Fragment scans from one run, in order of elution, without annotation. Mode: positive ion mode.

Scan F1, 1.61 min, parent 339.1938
(224.1395 22),
(205.0974 286),
(196.1453 40),
(194.1010 28),
(193.0970 23),
(188.0708 1000),
(159.0920 26),
(146.0602 165),
(137.0791 22),
(136.0759 24),
(86.0966 23)

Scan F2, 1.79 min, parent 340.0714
(250.0571 197),
(232.0464 73),
(214.0705 58),
(200.0742 1000),
(162.0583 36),
(154.0688 24),
(145.0317 47),
(142.9985 572),
(132.0116 33),
(130.0506 42),
(129.0372 42),
(128.0531 21),
(120.0116 24),
(116.0706 50),
(113.0420 32),
(107.9938 35),
(101.0421 60),
(96.0809 200),
(58.9956 29)

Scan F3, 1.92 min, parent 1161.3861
(292.1024 24),
(291.1353 28),
(291.1012 1000),
(291.0678 26),
(274.0743 41),
(170.0813 37),
(162.0585 384),
(145.0320 373),
(130.0502 38),
(116.0528 30),
(84.0446 36)

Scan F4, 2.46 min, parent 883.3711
(295.1291 1000),
(278.1030 83),
(232.0968 53),
(186.0915 34),
(166.0865 770),
(130.0499 37),
(120.0809 512),
(84.0446 33)

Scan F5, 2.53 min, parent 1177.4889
(296.1332 24),
(295.1292 1000),
(278.1031 47),
(232.0973 30),
(166.0865 641),
(130.0500 25),
(120.0809 303),
(84.0446 23)

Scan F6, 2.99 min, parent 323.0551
(323.0565 26),
(289.0679 26),
(231.0435 27),
(211.0209 228),
(177.0331 31),
(145.0140 94),
(131.0453 34),
(130.0500 428),
(115.0577 160),
(113.0421 1000),
(112.0398 34),
(107.9938 262),
(84.0444 20),
(76.0397 27),
(74.0064 21),
(69.0703 34)

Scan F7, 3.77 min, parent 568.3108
(568.3101 40),
(451.2307 83),
(423.2358 21),
(338.1465 271),
(320.1364 67),
(310.1512 106),
(292.1396 50),
(251.1501 32),
(225.0986 81),
(223.1562 73),
(207.0881 27),
(197.1037 104),
(179.0932 56),
(110.0714 1000),
(86.0967 26),
(60.0449 28)

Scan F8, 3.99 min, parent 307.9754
(307.9755 39),
(228.0182 73),
(227.0107 20),
(162.0585 668),
(160.0429 21),
(145.0319 357),
(136.9550 77),
(122.0271 1000),
(116.0529 79),
(106.9985 51),
(105.0005 133),
(104.9828 771),
(99.0264 29),
(86.9901 58),
(76.0218 68),
(73.0110 89),
(61.0111 69),
(58.9955 54),
(58.0657 110)

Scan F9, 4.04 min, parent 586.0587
(279.0916 1000),
(204.0441 346),
(156.0117 121),
(124.0871 146),
(108.0444 31),
(92.0497 24)

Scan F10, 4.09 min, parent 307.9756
(307.9744 30),
(228.0188 68),
(227.0106 21),
(162.0586 574),
(160.0434 25),
(145.0320 345),
(136.9549 74),
(122.0272 1000),
(116.0529 69),
(106.9985 42),
(105.0006 130),
(104.9829 736),
(99.0265 27),
(86.9902 57),
(86.0964 21),
(76.0218 47),
(73.0111 98),
(61.0111 71),
(58.9954 66),
(58.0657 117),
(55.0184 24)

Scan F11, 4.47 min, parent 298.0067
(298.0066 24),
(264.0181 20),
(185.9715 355),
(168.9448 77),
(120.0117 26),
(115.0577 26),
(114.0499 21),
(113.0421 1000),
(73.0288 323)

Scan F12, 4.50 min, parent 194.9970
(194.9968 157),
(177.0547 53),
(145.0142 1000),
(133.0141 30),
(130.0448 97),
(115.0577 23),
(114.0499 241),
(113.0420 412),
(112.0342 179),
(111.0265 45),
(101.0421 119),
(99.0264 155),
(97.0650 23),
(69.0703 57),
(58.9955 34)

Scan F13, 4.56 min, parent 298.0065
(298.0060 78),
(264.0182 56),
(210.9740 30),
(185.9715 148),
(168.9451 36),
(130.0684 22),
(120.0809 23),
(120.0116 22),
(115.0577 178),
(114.0499 68),
(113.0421 1000),
(99.0264 21),
(79.0546 25),
(73.0287 159)

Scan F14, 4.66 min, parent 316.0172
(226.0714 134),
(208.0606 27),
(185.9715 994),
(184.0541 88),
(182.0815 30),
(180.0658 164),
(168.9448 241),
(151.9839 26),
(139.9660 53),
(131.0527 489),
(122.0271 73),
(120.0115 60),
(113.0421 1000),
(105.9781 41),
(96.9237 34),
(86.0966 23),
(74.0241 37),
(73.0288 928),
(69.0703 49),
(55.0185 26)

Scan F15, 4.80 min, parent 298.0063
(298.0062 35),
(264.0186 39),
(210.9741 67),
(200.0743 24),
(185.9713 117),
(168.9448 30),
(130.0687 21),
(120.0115 33),
(115.0577 313),
(114.0499 81),
(113.0421 1000),
(99.0265 22),
(79.0545 27),
(73.0288 154)

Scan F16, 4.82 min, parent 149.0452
(149.0446 1000),
(131.0535 145),
(130.9666 312),
(121.0550 199),
(108.0442 111),
(107.9506 161),
(103.0589 238),
(100.9326 117),
(93.0696 165),
(85.0479 290),
(84.0448 200),
(59.9042 113)

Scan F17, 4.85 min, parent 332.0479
(268.0496 48),
(202.0893 29),
(194.0306 130),
(162.0586 1000),
(147.0297 24),
(145.0320 241),
(116.0529 39),
(106.9985 42),
(104.9827 92),
(73.0110 85),
(58.0657 73)

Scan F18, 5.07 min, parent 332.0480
(268.0489 44),
(202.0898 21),
(194.0306 118),
(162.0585 1000),
(147.0296 26),
(145.0319 266),
(116.0530 41),
(106.9985 40),
(104.9828 80),
(73.0110 91),
(58.0657 78)

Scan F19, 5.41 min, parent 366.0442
(261.0605 484),
(229.1064 166),
(197.1161 1000),
(196.1083 152),
(182.0927 675),
(156.0772 40),
(136.0868 27),
(110.0714 42)

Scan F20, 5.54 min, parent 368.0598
(261.0604 562),
(235.8427 21),
(229.1065 185),
(197.1162 1000),
(196.1083 153),
(182.0927 711),
(156.0771 48),
(150.1035 21),
(136.0875 31),
(117.0739 34),
(110.0713 53)

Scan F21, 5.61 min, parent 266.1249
(254.8001 29),
(249.0610 34),
(231.0507 40),
(229.0015 69),
(227.0225 119),
(225.0434 417),
(209.0134 28),
(203.0559 173),
(190.9891 101),
(169.0743 30),
(131.0527 910),
(113.0422 1000),
(97.0651 43),
(91.0218 31),
(69.0340 28)

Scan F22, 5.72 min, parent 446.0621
(356.0479 74),
(235.0282 70),
(194.9968 148),
(194.0306 268),
(162.0585 1000),
(145.0319 312),
(145.0147 81),
(142.9985 38),
(131.0528 38),
(129.0370 128),
(120.0116 39),
(116.0529 77),
(113.0421 596),
(112.0341 43),
(104.9829 421),
(101.0421 63),
(99.0264 41),
(97.0650 48),
(73.0110 44),
(69.0703 50),
(58.9955 39),
(58.0657 177)

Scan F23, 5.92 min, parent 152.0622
(152.0623 1000),
(138.9801 14),
(133.9750 20),
(115.9642 38),
(111.0205 19),
(100.0139 12),
(97.0097 51),
(91.8876 5),
(88.0395 35),
(88.0044 140),
(78.9992 14)

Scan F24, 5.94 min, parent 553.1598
(446.9329 22),
(363.9015 24),
(359.0794 24),
(341.0659 180),
(328.0832 22),
(313.0715 45),
(233.0446 37),
(219.0802 70),
(215.0337 25),
(205.0502 42),
(189.0553 43),
(170.0490 52),
(153.0184 218),
(149.0458 46),
(137.0236 1000),
(116.0714 27),
(113.0421 35),
(97.0287 21),
(85.0285 57),
(73.0111 103)

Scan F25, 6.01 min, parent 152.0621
(152.0621 1000),
(139.1449 12),
(138.9801 62),
(133.9750 91),
(115.9643 135),
(111.0204 127),
(106.0318 15),
(106.0040 12),
(100.0137 39),
(97.0096 222),
(91.8906 19),
(88.0395 243),
(88.0231 69),
(88.0044 549),
(79.0181 25),
(78.9993 50)

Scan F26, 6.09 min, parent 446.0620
(356.0482 415),
(235.0283 230),
(194.9968 305),
(194.0307 173),
(177.9942 34),
(163.0249 34),
(162.0586 1000),
(161.0089 63),
(145.0320 323),
(142.9986 107),
(130.0448 56),
(129.0370 94),
(116.0529 106),
(113.0421 556),
(112.0342 88),
(111.0265 44),
(104.9829 315),
(101.0421 66),
(99.0265 46),
(97.0651 37),
(73.0112 43),
(58.0657 167)

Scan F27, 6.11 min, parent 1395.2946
(467.1106 20),
(466.1067 93),
(465.1032 147),
(305.0560 66),
(304.0537 351),
(303.0504 1000)

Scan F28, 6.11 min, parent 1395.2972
(467.1095 31),
(466.1067 90),
(465.1036 143),
(305.0557 83),
(304.0536 363),
(303.0503 1000)

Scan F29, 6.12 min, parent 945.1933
(465.1048 118),
(319.0455 133),
(303.0859 32),
(303.0503 1000),
(303.0152 31),
(275.0568 20),
(273.0397 625),
(273.0095 25),
(137.0232 26)

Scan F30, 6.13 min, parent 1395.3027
(467.1049 30),
(466.1070 85),
(465.1036 128),
(305.0561 83),
(304.0536 400),
(303.0503 1000)

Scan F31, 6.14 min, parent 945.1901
(465.1014 85),
(319.0446 191),
(317.0649 42),
(303.0502 1000),
(275.0573 46),
(273.0397 808),
(267.1706 21),
(257.0449 37),
(165.0193 56),
(137.0239 24),
(85.0285 24)

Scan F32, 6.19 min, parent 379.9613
(379.9621 34),
(289.9461 102),
(257.9749 400),
(226.0025 459),
(223.9884 41),
(192.0151 46),
(184.9644 49),
(168.9278 59),
(160.0427 76),
(152.9914 151),
(151.9836 1000),
(136.9550 287),
(132.0121 32),
(120.0116 66),
(104.9829 91),
(102.9673 39),
(91.8886 33),
(90.0377 32),
(88.0397 40),
(74.0240 212),
(73.0289 36),
(73.0109 100)

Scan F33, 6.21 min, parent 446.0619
(356.0482 582),
(235.0282 341),
(194.9969 458),
(194.0307 171),
(162.0585 1000),
(161.0091 78),
(145.0320 400),
(145.0150 50),
(142.9986 174),
(130.0448 65),
(129.0370 140),
(116.0530 105),
(113.0421 591),
(112.0342 104),
(111.0265 71),
(104.9829 364),
(101.0421 73),
(99.0264 50),
(97.0649 42),
(73.0110 59),
(69.0703 49),
(58.0657 166)

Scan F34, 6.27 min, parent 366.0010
(275.9552 23),
(268.0495 34),
(202.0897 24),
(194.0306 124),
(162.0586 1000),
(147.0296 62),
(145.0321 300),
(122.0272 64),
(116.0531 64),
(115.0577 23),
(113.0421 33),
(106.9985 124),
(104.9829 188),
(76.0220 22),
(73.0110 221),
(58.0657 125)

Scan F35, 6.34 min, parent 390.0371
(300.0208 94),
(226.0028 264),
(208.9760 112),
(194.0308 229),
(179.0014 70),
(162.0586 1000),
(160.0429 153),
(151.9835 87),
(145.0318 306),
(145.0144 42),
(138.9705 118),
(136.9557 41),
(120.0119 62),
(118.9986 97),
(116.9833 45),
(116.0528 86),
(115.0579 72),
(113.0422 173),
(104.9829 771),
(96.9233 67),
(73.0110 96),
(58.0656 111)

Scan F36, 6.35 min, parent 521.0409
(432.0341 36),
(431.0288 128),
(357.3928 24),
(343.0281 256),
(341.0653 62),
(318.0706 52),
(303.1005 26),
(270.0172 46),
(267.1630 22),
(237.0370 105),
(216.9795 49),
(205.0496 37),
(185.0069 31),
(153.0183 45),
(146.0638 28),
(141.1028 26),
(137.0236 1000),
(127.0391 34),
(102.0552 28),
(85.0286 41),
(72.0812 36),
(70.0655 52)

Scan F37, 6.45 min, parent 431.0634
(431.0660 1000),
(413.0509 504),
(395.0402 543),
(367.0443 280),
(355.0453 263),
(339.0513 318),
(327.0492 109),
(321.0395 117),
(313.0327 109),
(311.0572 148),
(259.0238 157),
(243.0278 73),
(216.9795 78),
(203.0815 432),
(202.0690 71),
(162.0368 124),
(162.0233 63),
(153.0186 168),
(113.0417 119),
(91.8889 115),
(72.0813 87),
(59.0611 63)

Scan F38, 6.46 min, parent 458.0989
(413.0419 107),
(323.0268 567),
(305.0178 39),
(235.0284 54),
(215.0554 26),
(192.9811 50),
(174.9707 50),
(163.0249 344),
(161.0088 66),
(158.9935 352),
(145.0141 76),
(144.0062 65),
(142.9985 163),
(130.9987 56),
(129.0369 53),
(113.0421 1000),
(112.0344 42),
(111.0263 84),
(101.0422 33),
(98.0187 21),
(97.0646 23)

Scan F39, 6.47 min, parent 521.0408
(521.0441 61),
(432.0340 75),
(431.0271 754),
(374.8175 32),
(343.0285 437),
(341.0669 44),
(270.0172 51),
(239.0515 47),
(237.0377 181),
(216.9790 277),
(205.0497 32),
(185.0065 95),
(153.0184 77),
(151.0182 39),
(137.0236 1000),
(100.0830 26),
(91.8883 40),
(85.0283 34),
(63.0211 21),
(62.0432 25),
(56.0640 26)

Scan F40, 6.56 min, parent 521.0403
(521.0431 95),
(432.0331 162),
(431.0265 397),
(375.9707 63),
(343.0285 1000),
(342.9948 27),
(301.9888 40),
(271.0250 69),
(270.0173 143),
(264.2614 34),
(237.0372 424),
(216.9790 249),
(216.9030 35),
(185.0065 187),
(169.0298 51),
(153.0346 77),
(153.0210 29),
(137.0236 138),
(134.8404 29),
(91.8866 38),
(50.0020 25)

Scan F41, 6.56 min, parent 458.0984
(413.0407 72),
(323.0266 553),
(305.0164 53),
(235.0281 24),
(215.0552 43),
(192.9814 57),
(174.9709 26),
(163.0248 239),
(161.0091 70),
(158.9936 355),
(145.0143 56),
(144.0064 54),
(142.9987 156),
(130.9986 50),
(129.0372 41),
(113.0421 1000),
(112.0343 44),
(111.0264 78),
(101.0423 21),
(99.0264 21)

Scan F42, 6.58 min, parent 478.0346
(388.0202 350),
(267.0004 230),
(227.0103 53),
(226.9690 575),
(162.0585 1000),
(161.0088 41),
(145.0320 427),
(144.0065 85),
(136.9550 70),
(131.0527 125),
(130.0449 53),
(129.0370 119),
(116.0530 106),
(113.0421 913),
(112.0342 49),
(111.0264 41),
(104.9828 62),
(101.0421 45),
(99.0264 40),
(97.0649 47),
(73.0110 78),
(58.0657 124)

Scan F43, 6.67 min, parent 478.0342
(388.0200 297),
(267.0005 180),
(227.0103 37),
(226.9690 626),
(162.0585 1000),
(161.0088 33),
(145.0319 441),
(144.0065 91),
(136.9550 43),
(131.0527 116),
(130.0448 63),
(129.0369 101),
(116.0529 116),
(113.0420 910),
(112.0341 64),
(111.0265 40),
(104.9827 60),
(101.0421 41),
(99.0264 36),
(97.0651 50),
(73.0110 90),
(58.0657 134)

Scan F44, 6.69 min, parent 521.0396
(521.0416 103),
(432.0331 137),
(431.0273 309),
(343.0706 33),
(343.0287 1000),
(341.3871 27),
(271.0264 56),
(270.0160 127),
(269.9931 28),
(241.0357 32),
(237.0370 291),
(216.9789 222),
(198.0138 39),
(185.0066 247),
(180.0030 48),
(169.0298 40),
(165.0538 30),
(153.0354 92),
(152.0269 27),
(137.0246 27),
(125.0034 36),
(86.0968 27)

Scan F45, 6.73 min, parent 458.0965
(413.0404 125),
(324.0345 53),
(323.0265 334),
(235.0285 107),
(215.0552 249),
(197.0445 42),
(188.0690 36),
(174.9712 33),
(163.0249 224),
(161.0096 59),
(158.9938 111),
(153.0549 102),
(145.0144 57),
(144.0061 45),
(142.9986 110),
(129.0373 95),
(125.0597 44),
(113.0421 1000),
(112.0343 41),
(111.0264 74),
(97.0650 33),
(95.0128 37)

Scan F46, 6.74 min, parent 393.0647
(393.0650 412),
(350.0107 50),
(333.0077 135),
(305.0120 1000),
(302.0434 398),
(277.0171 106),
(274.0491 65),
(221.0271 58),
(220.9920 57),
(211.0427 105),
(168.9955 91),
(167.0703 69),
(167.0166 181),
(153.0185 372),
(140.9996 48),
(113.0421 221),
(98.0414 42),
(86.0134 46)

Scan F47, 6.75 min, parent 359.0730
(359.0765 577),
(341.0675 37),
(302.0426 1000),
(301.0348 49),
(298.0474 25),
(273.0398 341),
(219.0803 217),
(202.0535 129),
(181.0176 59),
(179.0493 31),
(162.0222 53),
(151.0193 25),
(147.0299 127),
(138.9705 52),
(116.0709 67),
(116.0530 148),
(112.0395 39),
(104.9829 670),
(99.0268 23),
(76.0223 25),
(73.0110 115),
(58.0656 40)

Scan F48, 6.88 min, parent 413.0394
(324.0342 47),
(323.0250 37),
(235.0284 119),
(226.9696 26),
(215.0553 82),
(163.0248 212),
(161.0091 33),
(158.9936 24),
(153.0549 52),
(145.0140 54),
(142.9986 50),
(129.0368 115),
(125.0599 24),
(114.0499 36),
(113.0421 1000),
(112.0341 40),
(111.0268 37),
(101.0421 24),
(95.0129 24)

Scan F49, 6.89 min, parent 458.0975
(413.0401 128),
(324.0351 109),
(323.0267 91),
(235.0285 143),
(226.9692 43),
(215.0552 50),
(193.9889 26),
(174.9707 24),
(163.0248 218),
(161.0090 45),
(158.9939 56),
(153.0551 26),
(145.0142 54),
(144.0064 52),
(142.9981 42),
(129.0370 101),
(114.0504 33),
(113.0421 1000),
(112.0342 38),
(111.0263 58),
(97.0647 22),
(73.0111 56)

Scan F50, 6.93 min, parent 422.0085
(300.0218 25),
(257.9750 46),
(226.0023 61),
(194.0305 202),
(193.0228 32),
(192.0153 37),
(179.0021 70),
(168.9272 29),
(162.0585 1000),
(160.0431 74),
(152.9912 26),
(147.0296 96),
(145.0319 395),
(136.9550 63),
(128.0707 45),
(116.0530 80),
(115.0580 57),
(113.0421 37),
(104.9829 281),
(75.0266 28),
(73.0111 51),
(58.0657 154)

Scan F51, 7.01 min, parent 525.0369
(472.9642 20),
(435.0240 75),
(347.0247 35),
(346.0180 30),
(345.0078 163),
(331.0691 27),
(274.0094 24),
(257.0100 122),
(216.9789 27),
(203.0180 27),
(185.0068 1000),
(183.9986 24),
(169.0306 23),
(151.0193 36),
(111.9953 102)

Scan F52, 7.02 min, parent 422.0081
(300.0222 33),
(257.9755 46),
(226.0027 63),
(210.9740 31),
(194.0308 202),
(192.0152 51),
(179.0017 87),
(168.9269 30),
(162.0586 1000),
(160.0432 96),
(147.0301 138),
(145.0320 414),
(136.9550 107),
(128.0704 35),
(116.0531 71),
(115.0579 69),
(114.0372 28),
(113.0418 63),
(104.9829 276),
(75.0267 31),
(73.0111 55),
(58.0657 128)

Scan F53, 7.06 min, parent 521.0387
(521.0422 82),
(432.0363 114),
(431.0267 1000),
(343.0286 605),
(271.0272 49),
(270.0175 66),
(237.0381 161),
(216.9788 381),
(212.1097 31),
(185.0067 139),
(169.0305 49),
(163.0255 44),
(153.0350 63),
(152.0267 55),
(151.0196 56),
(145.0150 28),
(128.9594 29),
(127.9778 27),
(114.0455 36),
(113.0421 144),
(110.9492 33),
(91.8887 44)

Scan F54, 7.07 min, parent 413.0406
(323.0266 537),
(194.9967 33),
(192.9813 32),
(174.9705 34),
(163.0249 220),
(161.0093 114),
(158.9936 290),
(145.0141 97),
(144.0065 54),
(142.9985 255),
(130.9986 79),
(129.0370 110),
(113.0421 1000),
(112.0343 108),
(111.0264 122),
(101.0423 63),
(99.0265 37),
(98.0184 29),
(97.0649 25),
(97.0107 25),
(79.0546 23),
(58.9957 26)

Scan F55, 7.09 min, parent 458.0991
(413.0421 43),
(323.0659 29),
(323.0266 1000),
(174.9704 25),
(163.0247 191),
(161.0091 95),
(158.9936 282),
(145.0141 44),
(144.0065 52),
(142.9987 188),
(130.9987 68),
(129.0371 61),
(113.0421 660),
(112.0344 45),
(111.0263 101),
(101.0421 35)

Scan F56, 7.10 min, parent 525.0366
(435.0231 66),
(347.0259 25),
(346.0161 28),
(345.0091 152),
(257.0096 153),
(215.9707 28),
(203.0167 23),
(185.0068 1000),
(183.9990 21),
(151.0194 49),
(113.0422 21),
(111.9953 75)

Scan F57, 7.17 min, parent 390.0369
(259.9924 38),
(220.0834 41),
(194.0304 124),
(192.0151 29),
(176.9863 73),
(162.0585 1000),
(145.0319 374),
(138.9705 28),
(138.9508 27),
(136.9549 27),
(131.0526 51),
(122.0271 105),
(116.0611 28),
(116.0529 107),
(115.0577 143),
(115.0377 27),
(114.0499 28),
(113.0421 418),
(104.9829 168),
(99.0264 32),
(73.0109 49),
(58.0657 149)

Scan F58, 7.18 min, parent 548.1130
(413.0406 167),
(324.0354 34),
(323.0265 183),
(235.0284 72),
(226.9685 27),
(194.9970 28),
(163.0248 322),
(161.0090 59),
(158.9934 110),
(145.0142 127),
(142.9984 58),
(131.0526 44),
(130.0450 24),
(129.0370 90),
(114.0498 30),
(113.0421 1000),
(112.0342 45),
(111.0265 55),
(104.9829 26),
(101.0422 67),
(97.0651 39),
(69.0704 49)

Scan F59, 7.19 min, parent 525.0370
(435.0222 126),
(346.0175 58),
(345.0088 403),
(257.0102 203),
(216.9789 44),
(215.9707 37),
(203.0176 24),
(185.0067 1000),
(183.9994 32),
(169.0301 24),
(152.0272 21),
(151.0190 89),
(113.0421 23),
(111.9954 73),
(91.8866 21)

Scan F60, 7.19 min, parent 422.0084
(331.9941 45),
(300.0218 62),
(257.9745 63),
(226.0027 189),
(210.9742 73),
(194.0306 471),
(192.0150 80),
(179.0020 178),
(168.9270 47),
(162.0586 1000),
(160.0430 154),
(147.0299 194),
(145.0319 443),
(145.0150 67),
(136.9550 159),
(116.0531 82),
(115.0579 48),
(114.0377 50),
(113.0421 94),
(104.9829 622),
(73.0111 109),
(58.0657 197)

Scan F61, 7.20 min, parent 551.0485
(411.0543 146),
(395.0602 103),
(368.0366 67),
(317.0114 132),
(307.0070 70),
(305.0120 110),
(301.0359 76),
(288.9995 77),
(263.0197 136),
(260.0510 403),
(259.0423 282),
(249.0547 81),
(249.0043 68),
(231.0473 100),
(162.0585 87),
(153.0184 1000),
(145.0319 77),
(127.0215 97),
(115.0374 69),
(114.0455 80),
(113.0421 298),
(111.0263 79)

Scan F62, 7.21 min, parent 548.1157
(413.0400 139),
(323.0266 203),
(305.0157 81),
(235.0286 57),
(226.9693 54),
(215.0559 48),
(192.9813 41),
(174.9708 39),
(163.0248 183),
(161.0100 57),
(158.9936 199),
(153.0547 37),
(145.0141 125),
(142.9987 93),
(131.0530 71),
(129.0372 88),
(113.0421 1000),
(112.0341 36),
(111.0261 68),
(101.0422 50),
(97.0650 49),
(69.0703 35)

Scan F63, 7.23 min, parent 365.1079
(365.1120 1000),
(335.7868 27),
(293.2126 27),
(245.0908 103),
(203.9988 21),
(203.0529 232),
(185.0420 90),
(152.8235 22),
(143.0139 35),
(93.0705 25)

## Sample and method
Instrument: Q Exactive
Study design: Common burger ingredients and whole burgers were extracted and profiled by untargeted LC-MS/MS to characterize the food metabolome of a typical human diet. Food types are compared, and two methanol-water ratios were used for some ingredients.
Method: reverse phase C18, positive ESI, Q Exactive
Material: Onions
Extract: methanol-water 1:1
Study: Burger ingredients common human diet
Keywords: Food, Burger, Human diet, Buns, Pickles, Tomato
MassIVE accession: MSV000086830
